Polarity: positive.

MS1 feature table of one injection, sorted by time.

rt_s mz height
202 241.890 4.1e0
203 186.960 3.1e1
203 102.015 5.1e0
203 129.036 4.1e0
204 106.998 2.0e0
204 145.932 1.2e1
205 111.021 2.8e1
205 158.001 1.9e1
206 130.008 9.1e0
206 275.877 5.1e0
207 158.009 1.3e1
207 171.997 1.0e1
208 186.964 3.0e1
208 100.508 7.1e0
208 156.972 6.1e0
209 112.020 1.2e1
209 227.173 4.1e0
210 115.964 7.6e0
210 112.522 3.0e0
210 611.164 3.3e1
211 437.184 9.1e0
211 439.200 2.0e0
212 110.019 9.1e0
212 186.959 3.2e1
212 100.510 6.1e0
212 727.215 3.0e0
213 102.093 7.1e0
213 352.031 2.0e0
213 139.024 5.1e0
214 378.171 2.0e0
214 140.954 3.0e0
215 436.175 2.2e1
215 284.520 2.0e0
216 327.209 1.2e1
217 603.126 1.8e1
217 675.110 1.1e1
217 597.168 9.1e0
217 184.988 5.3e0
218 111.984 1.1e1
218 102.016 8.1e0
